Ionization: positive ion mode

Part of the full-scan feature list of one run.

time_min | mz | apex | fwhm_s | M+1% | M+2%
16.13 | 470.462 | 5.2e1 | 8 | - | -
16.13 | 444.341 | 4.5e1 | 4 | - | -
16.13 | 582.488 | 4.1e1 | 6 | - | -
16.14 | 535.497 | 1.2e2 | 5 | - | -
16.14 | 542.432 | 1.1e2 | 4 | - | -
16.14 | 615.510 | 1.1e2 | 6 | - | -
16.14 | 503.427 | 7.7e1 | 4 | - | -
16.14 | 660.646 | 7.0e1 | 10 | - | -
16.14 | 746.562 | 6.8e1 | 9 | - | -
16.14 | 488.411 | 6.7e1 | 4 | - | -
16.14 | 217.106 | 6.1e1 | 24 | - | -
16.14 | 457.351 | 5.2e1 | 11 | - | -
16.14 | 420.344 | 3.9e1 | 5 | - | -
16.14 | 381.331 | 3.7e1 | 7 | - | -
16.15 | 602.560 | 1.2e2 | 11 | - | -
16.15 | 648.631 | 9.8e1 | 5 | - | -
16.15 | 447.355 | 8.8e1 | 2 | - | -
16.15 | 640.573 | 6.3e1 | 5 | - | -
16.16 | 543.446 | 1.1e2 | 22 | - | -
16.16 | 567.562 | 9.0e1 | 13 | - | -
16.16 | 533.380 | 7.0e1 | 6 | - | -
16.16 | 652.654 | 6.7e1 | 6 | - | -
16.16 | 682.600 | 5.1e1 | 4 | - | -
16.16 | 500.526 | 3.2e1 | 4 | - | -
16.17 | 512.417 | 1.1e2 | 12 | - | -
16.17 | 605.574 | 9.3e1 | 9 | - | -
16.17 | 587.505 | 9.2e1 | 3 | - | -
16.17 | 449.386 | 8.9e1 | 6 | - | -
16.17 | 448.380 | 7.1e1 | 3 | - | -
16.17 | 568.470 | 6.8e1 | 6 | - | -
16.17 | 635.631 | 6.7e1 | 10 | - | -
16.17 | 597.499 | 6.1e1 | 9 | - | -
16.17 | 676.670 | 6.0e1 | 6 | - | -
16.17 | 514.423 | 5.9e1 | 6 | - | -
16.17 | 747.574 | 4.5e1 | 5 | - | -
16.18 | 620.606 | 1.2e2 | 12 | - | -
16.18 | 560.510 | 1.2e2 | 5 | - | -
16.18 | 636.639 | 1.0e2 | 6 | - | -
16.18 | 517.440 | 8.8e1 | 5 | - | -
16.18 | 674.649 | 7.1e1 | 26 | - | -
16.18 | 596.619 | 6.2e1 | 4 | - | -
16.18 | 542.563 | 4.0e1 | 9 | - | -
16.18 | 616.578 | 1.1e2 | 39 | - | -
16.18 | 466.423 | 1.0e2 | 15 | - | -
16.18 | 532.481 | 1.0e2 | 6 | - | -
16.18 | 526.533 | 9.8e1 | 16 | - | -
16.18 | 621.601 | 7.9e1 | 4 | - | -
16.18 | 716.552 | 5.3e1 | 5 | - | -
16.18 | 726.623 | 4.3e1 | 4 | - | -
16.18 | 349.293 | 4.3e1 | 8 | - | -
16.18 | 387.273 | 3.9e1 | 5 | - | -
16.18 | 458.357 | 3.7e1 | 6 | - | -
16.18 | 686.204 | 3.2e1 | 5 | - | -
16.18 | 456.455 | 3.1e1 | 11 | - | -
16.19 | 551.520 | 1.2e2 | 6 | - | -
16.19 | 496.478 | 1.0e2 | 4 | - | -
16.19 | 493.440 | 8.5e1 | 9 | - | -
16.19 | 642.586 | 7.4e1 | 3 | - | -
16.19 | 644.609 | 7.0e1 | 6 | - | -
16.19 | 367.309 | 6.6e1 | 5 | - | -
16.19 | 751.531 | 5.2e1 | 7 | - | -
16.19 | 460.375 | 5.0e1 | 4 | - | -
16.19 | 511.388 | 4.6e1 | 6 | - | -
16.19 | 619.445 | 4.6e1 | 5 | - | -
16.19 | 704.710 | 4.2e1 | 10 | - | -
16.19 | 417.316 | 3.5e1 | 6 | - | -
16.20 | 540.547 | 1.1e2 | 17 | - | -
16.20 | 505.445 | 9.9e1 | 33 | - | -
16.20 | 475.390 | 8.7e1 | 7 | - | -
16.20 | 559.481 | 8.5e1 | 5 | - | -
16.20 | 273.171 | 7.3e1 | 4 | - | -
16.20 | 402.295 | 5.0e1 | 15 | - | -
16.20 | 419.325 | 5.0e1 | 3 | - | -
16.20 | 556.575 | 4.1e1 | 5 | - | -
16.21 | 507.459 | 1.0e2 | 11 | - | -
16.21 | 656.570 | 1.0e2 | 3 | - | -
16.21 | 477.410 | 1.0e2 | 9 | - | -
16.21 | 608.612 | 1.0e2 | 5 | - | -
16.21 | 515.426 | 8.6e1 | 9 | - | -
16.21 | 613.527 | 7.8e1 | 5 | - | -
16.21 | 337.329 | 7.6e1 | 4 | - | -
16.21 | 415.303 | 6.4e1 | 10 | - | -
16.21 | 371.277 | 5.8e1 | 5 | - | -
16.21 | 577.392 | 4.5e1 | 6 | - | -
16.21 | 310.315 | 4.5e1 | 4 | - | -
16.21 | 804.606 | 3.1e1 | 4 | - | -
16.22 | 523.497 | 9.9e1 | 8 | - | -
16.22 | 607.592 | 9.3e1 | 7 | - | -
16.22 | 518.465 | 9.2e1 | 9 | - | -
16.22 | 319.298 | 6.9e1 | 5 | - | -
16.22 | 313.237 | 6.6e1 | 20 | - | -
16.22 | 688.539 | 5.5e1 | 4 | - | -
16.22 | 407.338 | 5.3e1 | 7 | - | -
16.22 | 564.423 | 5.1e1 | 7 | - | -
16.22 | 186.980 | 5.0e1 | 9 | - | -
16.22 | 420.355 | 4.6e1 | 6 | - | -
16.22 | 513.519 | 4.0e1 | 7 | - | -
16.22 | 536.167 | 3.1e1 | 5 | - | -
16.23 | 437.378 | 9.9e1 | 8 | - | -
16.23 | 659.533 | 9.0e1 | 6 | - | -
16.23 | 495.460 | 8.2e1 | 13 | - | -
16.23 | 617.489 | 7.2e1 | 5 | - | -
16.23 | 397.339 | 6.9e1 | 5 | - | -
16.23 | 368.311 | 6.6e1 | 8 | - | -
16.23 | 486.396 | 6.4e1 | 7 | - | -
16.23 | 575.430 | 6.1e1 | 4 | - | -
16.23 | 363.276 | 5.3e1 | 5 | - | -
16.23 | 469.451 | 5.2e1 | 6 | - | -
16.23 | 697.566 | 5.1e1 | 3 | - | -
16.23 | 384.353 | 4.2e1 | 13 | - | -
16.23 | 678.259 | 3.6e1 | 7 | - | -
16.24 | 549.509 | 1.2e2 | 9 | - | -
16.24 | 519.455 | 9.7e1 | 16 | - | -
16.24 | 561.501 | 8.7e1 | 3 | - | -
16.24 | 284.915 | 3.2e1 | 8 | - | -
16.24 | 582.595 | 1.2e2 | 6 | - | -
16.24 | 616.468 | 8.4e1 | 27 | - | -
16.24 | 650.650 | 8.3e1 | 20 | - | -
16.24 | 476.412 | 7.7e1 | 13 | - | -
16.24 | 714.594 | 7.6e1 | 8 | - | -
16.24 | 658.619 | 6.3e1 | 4 | - | -
16.24 | 434.374 | 6.2e1 | 9 | - | -
16.24 | 596.505 | 5.2e1 | 8 | - | -
16.24 | 419.334 | 4.9e1 | 5 | - | -
16.24 | 610.191 | 4.4e1 | 12 | - | -
16.25 | 523.488 | 1.1e2 | 6 | - | -
16.25 | 530.453 | 8.9e1 | 10 | - | -
16.25 | 598.520 | 8.8e1 | 5 | - | -
16.25 | 451.386 | 8.2e1 | 4 | - | -
16.25 | 621.611 | 5.1e1 | 4 | - | -
16.25 | 555.561 | 5.1e1 | 2 | - | -
16.25 | 751.519 | 4.7e1 | 5 | - | -
16.25 | 624.539 | 4.7e1 | 4 | - | -
16.25 | 322.294 | 4.1e1 | 27 | - | -
16.26 | 553.545 | 1.1e2 | 7 | - | -
16.26 | 601.516 | 1.0e2 | 4 | - | -
16.26 | 584.497 | 9.9e1 | 4 | - | -
16.26 | 593.568 | 9.7e1 | 4 | - | -
16.26 | 503.423 | 9.3e1 | 6 | - | -
16.26 | 462.397 | 7.8e1 | 15 | - | -
16.26 | 433.349 | 7.3e1 | 18 | - | -
16.26 | 541.546 | 6.3e1 | 10 | - | -
16.27 | 557.451 | 1.0e2 | 9 | - | -
16.27 | 443.334 | 9.5e1 | 5 | - | -
16.27 | 461.384 | 7.8e1 | 15 | - | -
16.27 | 395.340 | 4.0e1 | 6 | - | -
16.28 | 494.459 | 1.1e2 | 14 | - | -
16.28 | 603.554 | 9.4e1 | 14 | - | -
16.28 | 619.584 | 9.0e1 | 13 | - | -
16.28 | 473.372 | 9.0e1 | 7 | - | -
16.28 | 449.383 | 8.5e1 | 9 | - | -
16.28 | 453.402 | 8.2e1 | 4 | - | -
16.28 | 497.481 | 6.8e1 | 4 | - | -
16.28 | 672.640 | 5.8e1 | 8 | - | -
16.28 | 470.461 | 5.5e1 | 7 | - | -
16.28 | 363.287 | 5.1e1 | 3 | - | -
16.28 | 398.366 | 5.0e1 | 9 | - | -
16.28 | 103.959 | 4.6e1 | 19 | - | -
16.29 | 554.561 | 1.2e2 | 52 | - | -
16.29 | 537.506 | 1.2e2 | 9 | - | -
16.29 | 447.363 | 1.2e2 | 9 | - | -
16.29 | 551.529 | 9.9e1 | 3 | - | -
16.29 | 513.415 | 9.6e1 | 10 | - | -
16.29 | 527.434 | 9.5e1 | 7 | - | -
16.29 | 499.399 | 9.4e1 | 13 | - | -
16.29 | 394.345 | 7.7e1 | 28 | - | -
16.29 | 539.535 | 7.6e1 | 4 | - | -
16.29 | 644.513 | 7.1e1 | 4 | - | -
16.29 | 481.445 | 7.1e1 | 4 | - | -
16.29 | 500.403 | 5.8e1 | 3 | - | -
16.29 | 668.590 | 5.7e1 | 6 | - | -
16.29 | 581.476 | 5.1e1 | 5 | - | -
16.29 | 569.588 | 4.5e1 | 6 | - | -
16.29 | 140.997 | 4.4e1 | 14 | - | -
16.29 | 251.188 | 3.9e1 | 8 | - | -
16.29 | 610.201 | 3.8e1 | 5 | - | -
16.29 | 358.258 | 3.0e1 | 5 | - | -
16.29 | 487.378 | 1.1e2 | 24 | - | -
16.29 | 451.396 | 8.6e1 | 9 | - | -
16.29 | 507.464 | 8.1e1 | 3 | - | -
16.29 | 464.412 | 7.8e1 | 22 | - | -
16.29 | 146.983 | 7.7e1 | 55 | - | -
16.29 | 662.657 | 7.0e1 | 8 | - | -
16.29 | 469.370 | 6.6e1 | 5 | - | -
16.29 | 671.562 | 5.9e1 | 5 | - | -
16.29 | 371.105 | 5.6e1 | 3 | - | -
16.29 | 554.454 | 4.9e1 | 5 | - | -
16.29 | 644.210 | 4.4e1 | 3 | - | -
16.29 | 791.595 | 4.4e1 | 4 | - | -
16.29 | 597.615 | 4.1e1 | 11 | - | -
16.29 | 458.360 | 4.1e1 | 7 | - | -
16.29 | 706.713 | 3.7e1 | 6 | - | -
16.29 | 535.396 | 3.5e1 | 6 | - | -
16.29 | 142.099 | 3.2e1 | 8 | - | -
16.29 | 1013.703 | 3.1e1 | 2 | - | -
16.30 | 423.358 | 1.1e2 | 22 | - | -
16.30 | 563.516 | 1.1e2 | 14 | - | -
16.30 | 479.427 | 9.6e1 | 16 | - | -
16.30 | 636.641 | 8.8e1 | 9 | - | -
16.30 | 659.525 | 8.7e1 | 4 | - | -
16.30 | 422.369 | 8.1e1 | 6 | - | -
16.30 | 640.566 | 7.1e1 | 3 | - | -
16.30 | 597.508 | 6.7e1 | 8 | - | -
16.30 | 660.634 | 6.7e1 | 10 | - | -
16.30 | 698.616 | 6.6e1 | 8 | - | -
16.30 | 474.401 | 5.7e1 | 4 | - | -
16.30 | 365.292 | 5.2e1 | 5 | - | -
16.30 | 393.324 | 4.7e1 | 7 | - | -
16.30 | 467.346 | 3.6e1 | 5 | - | -
16.31 | 380.328 | 8.8e1 | 11 | - | -
16.31 | 642.211 | 7.9e1 | 4 | - | -
16.31 | 501.404 | 7.4e1 | 19 | - | -
16.31 | 488.401 | 7.4e1 | 6 | - | -
16.31 | 568.474 | 7.2e1 | 10 | - | -
16.31 | 511.398 | 4.9e1 | 4 | - | -
16.31 | 756.656 | 3.8e1 | 5 | - | -
16.32 | 588.534 | 1.2e2 | 5 | - | -
16.32 | 648.635 | 8.7e1 | 9 | - | -
16.32 | 495.451 | 8.3e1 | 5 | - | -
16.32 | 544.468 | 8.0e1 | 4 | - | -
16.32 | 644.599 | 7.4e1 | 7 | - | -
16.32 | 448.385 | 6.8e1 | 9 | - | -
16.32 | 638.655 | 6.0e1 | 6 | - | -
16.32 | 644.491 | 5.0e1 | 3 | - | -
16.32 | 611.190 | 4.2e1 | 7 | - | -
16.33 | 452.403 | 1.1e2 | 6 | - | -
16.33 | 605.561 | 1.1e2 | 5 | - | -
16.33 | 489.416 | 1.0e2 | 20 | - | -
16.33 | 490.423 | 9.2e1 | 10 | - | -
16.33 | 598.521 | 8.4e1 | 11 | - | -
16.33 | 519.465 | 8.2e1 | 7 | - | -
16.33 | 700.574 | 8.0e1 | 5 | - | -
16.33 | 630.598 | 7.9e1 | 3 | - | -
16.33 | 621.601 | 7.4e1 | 4 | - | -
16.33 | 555.456 | 7.2e1 | 9 | - | -
16.33 | 698.447 | 6.6e1 | 3 | - | -
16.33 | 446.353 | 6.2e1 | 9 | - | -
16.33 | 555.572 | 5.5e1 | 7 | - | -
16.33 | 719.428 | 4.9e1 | 4 | - | -
16.33 | 352.303 | 4.6e1 | 8 | - | -
16.33 | 514.520 | 4.0e1 | 5 | - | -
16.33 | 406.347 | 3.8e1 | 5 | - | -
16.33 | 665.559 | 3.7e1 | 4 | - | -
16.33 | 359.238 | 3.3e1 | 7 | - | -
16.34 | 480.435 | 1.1e2 | 10 | - | -
16.34 | 475.391 | 8.5e1 | 5 | - | -
16.34 | 336.309 | 7.7e1 | 5 | - | -
16.34 | 624.631 | 7.4e1 | 5 | - | -
16.34 | 474.392 | 6.7e1 | 4 | - | -
16.34 | 429.318 | 5.9e1 | 8 | - | -
16.34 | 460.380 | 5.8e1 | 8 | - | -
16.34 | 553.445 | 5.1e1 | 5 | - | -
16.34 | 692.709 | 4.5e1 | 5 | - | -
16.34 | 370.343 | 3.2e1 | 7 | - | -
16.35 | 539.526 | 9.2e1 | 5 | - | -
16.35 | 443.340 | 9.0e1 | 7 | 41 | -
16.35 | 530.461 | 7.4e1 | 4 | - | -
16.35 | 500.411 | 5.2e1 | 8 | - | -
16.35 | 704.549 | 5.0e1 | 6 | - | -
16.35 | 525.418 | 4.7e1 | 4 | - | -
16.35 | 704.723 | 3.2e1 | 3 | - | -
16.35 | 702.550 | 1.1e2 | 16 | - | -
16.35 | 612.540 | 1.1e2 | 5 | - | -
16.35 | 450.401 | 9.1e1 | 26 | - | -
16.35 | 399.309 | 8.0e1 | 6 | - | -
16.35 | 684.592 | 7.6e1 | 5 | - | -
16.35 | 969.682 | 6.9e1 | 7 | - | -
16.35 | 367.309 | 6.2e1 | 2 | - | -
16.35 | 426.396 | 5.8e1 | 4 | - | -
16.35 | 382.340 | 4.7e1 | 9 | - | -
16.35 | 606.285 | 4.6e1 | 3 | - | -
16.35 | 934.714 | 4.3e1 | 6 | - | -
16.35 | 395.346 | 3.7e1 | 5 | - | -
16.36 | 532.471 | 1.0e2 | 8 | - | -
16.36 | 607.293 | 1.0e2 | 3 | 41 | -
16.36 | 585.501 | 8.0e1 | 3 | - | -
16.36 | 501.411 | 7.8e1 | 4 | - | -
16.36 | 515.426 | 7.8e1 | 14 | - | -
16.36 | 377.299 | 7.6e1 | 8 | - | -
16.36 | 407.339 | 5.3e1 | 9 | - | -
16.36 | 381.324 | 4.4e1 | 8 | - | -
16.36 | 718.696 | 3.4e1 | 3 | - | -
16.37 | 558.493 | 9.5e1 | 6 | - | -
16.37 | 391.291 | 9.1e1 | 6 | - | -
16.37 | 463.389 | 8.4e1 | 7 | - | -
16.37 | 541.440 | 7.1e1 | 11 | - | -
16.37 | 672.639 | 5.5e1 | 6 | - | -
16.37 | 673.544 | 4.8e1 | 3 | - | -
16.37 | 610.186 | 4.5e1 | 9 | - | -
16.38 | 618.592 | 1.2e2 | 17 | - | -
16.38 | 608.600 | 1.2e2 | 5 | - | -
16.38 | 925.645 | 1.2e2 | 5 | 64 | 29
16.38 | 408.359 | 9.6e1 | 7 | - | -
16.38 | 473.360 | 8.9e1 | 3 | - | -
16.38 | 685.551 | 8.1e1 | 4 | - | -
16.38 | 630.488 | 6.1e1 | 10 | - | -
16.38 | 355.295 | 5.8e1 | 9 | - | -
16.38 | 365.294 | 5.4e1 | 8 | - | -
16.38 | 215.124 | 3.7e1 | 5 | - | -
16.38 | 661.638 | 3.7e1 | 4 | - | -
16.38 | 935.711 | 3.5e1 | 4 | - | -
16.38 | 528.545 | 3.5e1 | 3 | - | -
16.38 | 182.193 | 3.4e1 | 5 | - | -
16.39 | 551.528 | 1.0e2 | 3 | - | -
16.39 | 925.655 | 1.0e2 | 8 | 66 | 33
16.39 | 436.385 | 9.9e1 | 25 | - | -
16.39 | 479.430 | 9.5e1 | 5 | - | -
16.39 | 478.431 | 8.8e1 | 18 | - | -
16.39 | 476.407 | 6.1e1 | 4 | - | -
16.39 | 402.298 | 4.9e1 | 4 | - | -
16.40 | 579.554 | 1.2e2 | 6 | - | -
16.40 | 535.489 | 1.0e2 | 7 | - | -
16.40 | 557.457 | 1.0e2 | 4 | - | -
16.40 | 435.367 | 9.7e1 | 41 | - | -
16.40 | 596.602 | 9.5e1 | 3 | - | -
16.40 | 422.373 | 9.4e1 | 20 | - | -
16.40 | 582.595 | 9.1e1 | 13 | 47 | -
16.40 | 448.382 | 7.9e1 | 10 | - | -
16.40 | 525.506 | 7.8e1 | 4 | - | -
16.40 | 397.341 | 6.3e1 | 6 | - | -
16.40 | 426.401 | 5.6e1 | 12 | - | -
16.40 | 647.623 | 5.5e1 | 4 | - | -
16.40 | 389.287 | 4.9e1 | 16 | - | -
16.40 | 678.697 | 4.2e1 | 3 | - | -
16.40 | 941.626 | 3.9e1 | 5 | - | -
16.40 | 458.353 | 3.8e1 | 5 | - | -
16.40 | 602.561 | 1.0e2 | 7 | - | -
16.40 | 451.391 | 8.5e1 | 4 | - | -
16.40 | 625.540 | 7.9e1 | 7 | - | -
16.40 | 354.294 | 6.1e1 | 7 | - | -
16.40 | 624.639 | 5.7e1 | 4 | - | -
16.40 | 679.441 | 5.0e1 | 4 | - | -
16.40 | 653.555 | 4.9e1 | 3 | - | -
16.40 | 392.310 | 4.9e1 | 5 | - | -
16.40 | 678.265 | 3.3e1 | 7 | - | -
16.40 | 612.192 | 3.0e1 | 7 | - | -
16.41 | 560.509 | 1.1e2 | 12 | - | -
16.41 | 544.481 | 8.5e1 | 7 | - | -
16.41 | 443.341 | 8.0e1 | 7 | - | -
16.41 | 657.561 | 8.0e1 | 6 | - | -
16.41 | 610.517 | 7.1e1 | 7 | - | -
16.41 | 398.369 | 5.2e1 | 8 | - | -
16.41 | 758.598 | 3.9e1 | 3 | - | -
16.42 | 423.354 | 1.1e2 | 3 | - | -
16.42 | 447.366 | 1.0e2 | 5 | - | -
16.42 | 523.487 | 9.1e1 | 8 | - | -
16.42 | 380.327 | 9.1e1 | 6 | - | -
16.42 | 473.372 | 8.9e1 | 10 | - | -
16.42 | 610.622 | 8.2e1 | 7 | - | -
16.42 | 659.519 | 7.9e1 | 6 | - | -
16.42 | 569.475 | 6.7e1 | 10 | - | -
16.42 | 669.565 | 6.0e1 | 3 | - | -
16.42 | 412.383 | 5.6e1 | 15 | - | -
16.42 | 382.340 | 5.3e1 | 2 | - | -
16.42 | 472.378 | 4.6e1 | 7 | - | -
16.42 | 688.517 | 4.5e1 | 4 | - | -
16.42 | 470.465 | 4.4e1 | 5 | - | -
16.42 | 542.567 | 3.8e1 | 4 | - | -
16.42 | 528.550 | 3.6e1 | 7 | - | -
16.42 | 395.338 | 3.6e1 | 2 | - | -
16.43 | 632.605 | 1.1e2 | 25 | - | -
16.43 | 520.478 | 1.1e2 | 23 | - | -
16.43 | 480.444 | 1.0e2 | 4 | - | -
16.43 | 545.461 | 1.0e2 | 15 | - | -
16.43 | 508.480 | 9.9e1 | 5 | - | -
16.43 | 560.515 | 9.9e1 | 7 | - | -
16.43 | 464.410 | 9.3e1 | 12 | - | -
16.43 | 453.405 | 8.8e1 | 8 | - | -
16.43 | 612.521 | 8.1e1 | 4 | - | -
16.43 | 553.551 | 7.6e1 | 8 | - | -
16.43 | 890.679 | 6.8e1 | 6 | - | -
16.43 | 421.352 | 6.7e1 | 8 | - | -
16.43 | 897.596 | 6.7e1 | 6 | - | -
16.43 | 718.549 | 3.4e1 | 4 | - | -
16.43 | 182.962 | 3.4e1 | 4 | - | -
16.44 | 498.397 | 1.2e2 | 7 | - | -
16.44 | 622.619 | 1.1e2 | 5 | - | -
16.44 | 477.408 | 9.1e1 | 9 | - | -
16.44 | 544.471 | 7.7e1 | 9 | - | -
16.44 | 595.591 | 7.5e1 | 4 | - | -
16.44 | 393.316 | 5.9e1 | 21 | - | -
16.44 | 668.581 | 5.7e1 | 5 | - | -
16.44 | 486.393 | 5.4e1 | 8 | - | -
16.44 | 457.359 | 5.3e1 | 5 | - | -
16.44 | 384.355 | 4.4e1 | 7 | - | -
16.44 | 597.613 | 3.9e1 | 5 | - | -
16.44 | 338.344 | 3.1e1 | 10 | - | -
16.45 | 452.403 | 1.1e2 | 3 | - | -
16.45 | 487.385 | 1.0e2 | 8 | - | -
16.45 | 503.428 | 8.3e1 | 5 | - | -
16.45 | 630.594 | 8.3e1 | 7 | - | -
16.45 | 853.572 | 7.1e1 | 5 | - | -
16.45 | 442.369 | 4.6e1 | 5 | - | -
16.45 | 621.511 | 4.4e1 | 4 | - | -
16.45 | 674.487 | 3.9e1 | 3 | - | -
16.45 | 432.346 | 3.8e1 | 4 | - | -
16.46 | 529.422 | 1.2e2 | 3 | - | -
16.46 | 527.433 | 1.2e2 | 21 | - | -
16.46 | 601.509 | 1.1e2 | 5 | - | -
16.46 | 507.458 | 1.0e2 | 8 | - | -
